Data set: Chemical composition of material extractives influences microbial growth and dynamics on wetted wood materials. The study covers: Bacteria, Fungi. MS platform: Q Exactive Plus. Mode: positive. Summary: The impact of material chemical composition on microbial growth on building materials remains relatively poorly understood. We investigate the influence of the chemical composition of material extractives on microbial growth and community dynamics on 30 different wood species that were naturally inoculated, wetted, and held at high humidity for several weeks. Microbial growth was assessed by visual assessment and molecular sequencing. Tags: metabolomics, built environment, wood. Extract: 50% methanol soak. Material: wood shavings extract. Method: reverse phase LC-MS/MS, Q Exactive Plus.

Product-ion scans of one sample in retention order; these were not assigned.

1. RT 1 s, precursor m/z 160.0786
118.0317 100
113.9636 71
75.0260 59
92.0525 47
97.9686 21
136.0423 16
74.0420 12
72.9370 10
141.9584 10
133.0644 7

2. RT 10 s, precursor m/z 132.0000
72.9370 100
113.9635 82
115.9639 38
88.0041 22
117.9593 17
78.9988 16
75.0259 15
89.0018 9
73.0646 8
90.9474 8

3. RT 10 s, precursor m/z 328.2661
246.8618 100
75.0260 89
218.8670 43
98.9840 43
264.8723 40
236.8771 30
190.8721 23
208.8825 23
117.0728 13
286.2186 11

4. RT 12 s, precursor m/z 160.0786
113.9636 100
97.9687 26
118.0318 18
141.9585 13
72.9371 12
75.0260 12
92.0525 9
127.9792 7
56.9425 7
136.0424 3

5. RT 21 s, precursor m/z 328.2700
246.8620 100
264.8724 40
218.8672 26
75.0260 19
236.8777 17
208.8827 11
190.8721 10
98.9840 8
245.8650 5
278.8886 4

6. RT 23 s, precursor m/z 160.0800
113.9635 100
97.9686 28
72.9370 13
141.9584 13
127.9792 7
56.9424 7
118.0317 7
75.0260 4
92.0524 3

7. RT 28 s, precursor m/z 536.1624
281.0507 100
149.0446 70
299.0616 46
75.0260 17
221.0831 12
73.0466 10
470.7664 10
302.8186 9
487.0334 9
138.8942 8

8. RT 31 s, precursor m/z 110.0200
77.9986 100
72.9370 77
87.0039 71
68.9934 29
88.0041 21
90.9475 19
78.9988 15
82.9964 14
70.0125 14
97.9686 14

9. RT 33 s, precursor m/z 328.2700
246.8617 100
264.8722 42
218.8669 27
75.0259 23
236.8775 17
208.8826 10
190.8720 10
98.9840 10
117.0729 5
245.8650 4

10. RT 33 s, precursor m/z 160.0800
113.9635 100
97.9686 26
72.9370 13
141.9584 13
118.0316 11
127.9791 7
56.9424 7
75.0259 6
92.0524 5

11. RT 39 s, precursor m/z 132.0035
72.9370 100
113.9635 87
115.9639 45
88.0041 23
117.9593 22
78.9988 18
75.0260 12
89.0018 11
90.9475 9
79.9965 7

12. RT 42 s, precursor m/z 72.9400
55.0543 100
72.9367 91
61.4275 53
63.8825 48

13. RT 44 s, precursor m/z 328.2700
246.8621 100
264.8725 41
75.0260 34
218.8672 22
236.8775 18
98.9841 16
208.8829 11
190.8723 9
117.0731 7
286.2191 5

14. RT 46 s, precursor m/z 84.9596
67.0541 100
56.9649 77
67.0166 69
56.0495 62
56.0576 55

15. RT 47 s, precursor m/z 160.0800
113.9636 100
97.9686 31
141.9585 13
72.9370 12
118.0317 8
56.9424 7
127.9792 7
75.0260 5
92.0525 4

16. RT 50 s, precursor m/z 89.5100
56.9650 100
61.0286 27
61.0073 10
70.0123 8
72.0806 4
70.9803 4
60.9577 3

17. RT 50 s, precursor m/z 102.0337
56.9650 100
70.0126 46
61.0075 39
84.9596 23
79.0178 18
70.9804 7
60.9579 4
74.0964 3

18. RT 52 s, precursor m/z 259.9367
173.0482 100
219.0536 95
191.0586 73
129.0220 20
147.0325 19
84.9595 12
84.9959 6
219.8973 6
200.9372 6
218.9489 4

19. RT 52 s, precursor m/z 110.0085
70.0125 100
61.0074 97
56.9650 72
79.0177 29
77.0203 7
70.9804 5
86.0255 4

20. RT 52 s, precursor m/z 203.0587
84.9595 100
161.0118 57
145.0170 34
98.9752 25
115.0065 16
56.9650 15
175.0817 15
101.9497 13
100.9909 12
163.0276 12

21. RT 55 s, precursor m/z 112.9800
56.9650 100
60.9578 79
72.0090 75
84.9596 73
70.0125 73
63.0039 67
72.9371 51
61.0074 48
71.9519 26
81.0143 25

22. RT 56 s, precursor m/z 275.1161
214.9171 100
186.9224 36
232.9278 18
158.9276 15
215.9207 11
84.9596 10
216.9169 4
204.9329 4

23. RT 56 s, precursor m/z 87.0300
56.9650 100
70.0126 16
61.0074 14
70.9804 7
79.0178 5

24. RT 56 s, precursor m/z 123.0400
61.0074 100
70.0125 47
56.9650 26
77.0203 8
79.0177 5

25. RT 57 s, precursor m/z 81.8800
56.9650 100
71.0290 71
62.0239 55
53.0187 18
58.9979 15
60.9577 8
78.0368 7
67.0217 5
69.0317 5
80.0343 4

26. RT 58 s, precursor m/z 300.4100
218.9101 100
236.9206 22
190.9152 15
214.9173 11
217.9142 5
84.9597 5
162.9204 4

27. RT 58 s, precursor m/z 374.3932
214.9172 100
232.9279 15
186.9222 14
158.9274 9
287.0060 8
73.0468 8
84.9598 7
198.9396 5
218.9102 5
344.8752 4

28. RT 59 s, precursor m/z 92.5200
56.9650 100
60.9578 30
84.9595 27
70.9803 5
82.0136 4
58.9610 4
72.0089 3
71.0290 3
63.0039 3

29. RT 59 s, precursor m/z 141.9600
70.0125 100
82.0136 81
61.0074 76
79.0177 41
60.9578 35
88.9524 26
56.9650 20
83.0142 19
113.9635 17
84.0112 15

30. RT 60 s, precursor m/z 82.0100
82.0136 100
62.0239 62
56.9650 57
71.0290 55
58.9978 8
53.0188 8
67.0212 7
78.0367 7
60.9577 6
64.0193 4

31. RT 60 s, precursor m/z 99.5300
56.9650 100
70.0125 49
61.0074 48
79.0177 15
70.9804 5

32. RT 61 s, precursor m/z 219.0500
173.0482 100
191.0587 55
219.0536 39
129.0221 38
147.0326 27
84.9959 11
84.9595 9
174.0525 4
56.9649 3
125.9860 3

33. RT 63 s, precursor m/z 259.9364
173.0483 100
219.0537 98
191.0587 71
129.0221 20
147.0326 17
200.9373 17
218.9477 15
84.9595 14
217.9523 9
199.9414 7

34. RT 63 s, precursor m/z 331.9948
214.9172 100
269.0439 42
149.0592 39
315.0501 35
186.9227 28
285.9982 27
186.0740 27
287.0546 20
232.9277 11
218.9105 10

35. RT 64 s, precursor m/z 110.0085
61.0074 100
70.0125 82
56.9650 62
79.0178 19
77.0203 7
70.9804 4
86.0256 4

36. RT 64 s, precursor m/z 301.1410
214.9171 100
218.9102 87
190.9154 20
232.9274 18
186.9222 18
236.9208 15
254.0295 14
162.9208 11
84.9596 9
170.0786 7

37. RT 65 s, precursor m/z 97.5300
56.9650 100
70.0125 10
61.0074 10
70.9803 4
79.0176 3

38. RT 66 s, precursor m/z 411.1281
248.0436 100
202.0381 26
220.0490 16
214.9170 12
365.1206 4
266.0546 4
249.0464 4

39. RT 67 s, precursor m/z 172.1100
172.1077 100
84.9595 26
112.0867 18
88.9523 3
125.9859 2
71.9517 1
132.0032 1
130.9663 1
154.0971 1

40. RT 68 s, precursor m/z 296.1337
214.9172 100
186.9224 22
232.9276 17
158.9276 7
84.9596 4
188.0915 4

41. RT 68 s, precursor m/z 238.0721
173.0481 100
191.0587 86
219.0535 70
105.0336 41
170.0785 34
129.0221 30
90.9764 30
163.0750 29
126.1020 21
147.0327 10

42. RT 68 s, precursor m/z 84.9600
56.9650 100
84.9595 33
82.0649 16

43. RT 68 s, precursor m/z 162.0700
84.9596 100
125.9861 10
116.0705 8
100.0756 4
101.0789 3

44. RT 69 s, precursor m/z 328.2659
75.0260 100
98.9840 39
286.2204 18
164.0909 16
117.0727 15
246.8615 11
165.0948 5
93.0364 5
304.2314 4

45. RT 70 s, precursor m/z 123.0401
70.0125 100
61.0074 76
56.9650 37
79.0177 37
77.0203 8
86.0256 6
70.9803 3

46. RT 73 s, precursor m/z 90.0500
56.9650 100
72.0807 19
70.0123 13
61.0073 5
79.0178 3
61.0283 3

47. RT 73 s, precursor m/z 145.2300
100.0754 100
82.0649 12
128.0703 3

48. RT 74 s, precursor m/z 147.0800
100.0755 100
82.0650 15
101.0788 10

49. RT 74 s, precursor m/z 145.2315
100.0755 100
82.0650 12

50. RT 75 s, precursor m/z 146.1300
100.0754 100
82.0649 15

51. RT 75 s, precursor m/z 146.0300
100.0755 100
82.0650 12
101.0788 5
128.0705 3

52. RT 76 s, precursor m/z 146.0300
100.0756 100
82.0651 14

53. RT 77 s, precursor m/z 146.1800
100.0755 100
82.0650 15
128.0703 3

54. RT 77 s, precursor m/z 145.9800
100.0756 100
82.0651 14
101.0788 4

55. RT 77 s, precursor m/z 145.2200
100.0756 100
82.0650 13

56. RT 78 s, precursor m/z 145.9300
100.0755 100
82.0650 14

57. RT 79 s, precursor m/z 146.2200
100.0754 100
82.0649 15
101.0788 5

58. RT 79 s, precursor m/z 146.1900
100.0755 100
82.0650 14
101.0788 6

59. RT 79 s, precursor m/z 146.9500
100.0755 100
82.0649 17
101.0788 11

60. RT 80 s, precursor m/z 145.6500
100.0756 100
82.0651 13
128.0704 3
